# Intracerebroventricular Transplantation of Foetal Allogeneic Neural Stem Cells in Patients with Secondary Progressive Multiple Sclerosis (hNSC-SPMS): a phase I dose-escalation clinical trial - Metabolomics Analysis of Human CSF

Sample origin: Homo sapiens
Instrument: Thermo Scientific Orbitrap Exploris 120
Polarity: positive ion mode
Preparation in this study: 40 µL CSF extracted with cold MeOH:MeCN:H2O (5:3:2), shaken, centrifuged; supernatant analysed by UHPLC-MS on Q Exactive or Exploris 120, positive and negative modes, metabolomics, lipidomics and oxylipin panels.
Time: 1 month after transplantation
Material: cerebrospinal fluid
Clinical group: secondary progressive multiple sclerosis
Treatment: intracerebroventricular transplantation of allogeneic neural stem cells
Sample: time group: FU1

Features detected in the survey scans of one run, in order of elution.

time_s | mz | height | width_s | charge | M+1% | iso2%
226 | 474.940 | 8.6e4 | 2 | - | - | -
226 | 656.226 | 7.5e4 | 1 | - | - | -
226 | 841.154 | 5.6e4 | 1 | - | - | -
227 | 707.170 | 6.9e5 | 2 | 1 | 48 | 32
227 | 610.185 | 2.7e5 | 2 | 1 | 57 | 37
227 | 541.121 | 2.3e5 | 2 | 1 | 41 | 32
227 | 174.128 | 1.6e5 | 4 | - | - | -
227 | 367.246 | 1.3e5 | 2 | - | - | -
227 | 217.105 | 1.2e5 | 3 | - | - | -
227 | 354.895 | 9.2e4 | 1 | - | - | -
227 | 549.860 | 8.9e4 | 2 | - | - | -
227 | 615.140 | 8.6e4 | 2 | - | - | -
227 | 319.224 | 8.5e4 | 2 | - | - | -
227 | 293.209 | 8.2e4 | 2 | - | - | -
227 | 320.864 | 7.7e4 | 1 | - | - | -
227 | 723.859 | 7.4e4 | 1 | - | - | -
227 | 668.870 | 6.8e4 | 1 | - | - | -
227 | 817.280 | 6.2e4 | 2 | - | - | -
227 | 307.188 | 5.8e4 | 2 | - | - | -
227 | 321.240 | 5.8e4 | 2 | - | - | -
227 | 812.672 | 5.6e4 | 1 | - | - | -
227 | 632.189 | 4.4e4 | 2 | - | - | -
227 | 216.923 | 7.0e5 | 2 | - | - | -
227 | 420.885 | 5.4e5 | 2 | - | - | -
227 | 556.860 | 4.3e5 | 1 | - | - | -
227 | 744.853 | 4.2e5 | 2 | - | - | -
227 | 352.898 | 4.1e5 | 1 | - | - | -
227 | 488.873 | 4.1e5 | 2 | - | - | -
227 | 101.071 | 3.7e5 | 1 | - | - | -
227 | 87.092 | 3.6e5 | 1 | - | - | -
227 | 676.865 | 3.5e5 | 2 | - | - | -
227 | 692.835 | 3.0e5 | 1 | - | - | -
227 | 872.832 | 2.8e5 | 1 | - | - | -
227 | 624.848 | 2.7e5 | 1 | - | - | -
227 | 422.882 | 2.6e5 | 1 | - | - | -
227 | 218.920 | 2.3e5 | 1 | - | - | -
227 | 880.827 | 2.2e5 | 2 | - | - | -
227 | 760.824 | 2.1e5 | 1 | - | - | -
227 | 135.003 | 2.0e5 | 2 | - | - | -
227 | 490.869 | 1.7e5 | 1 | - | - | -
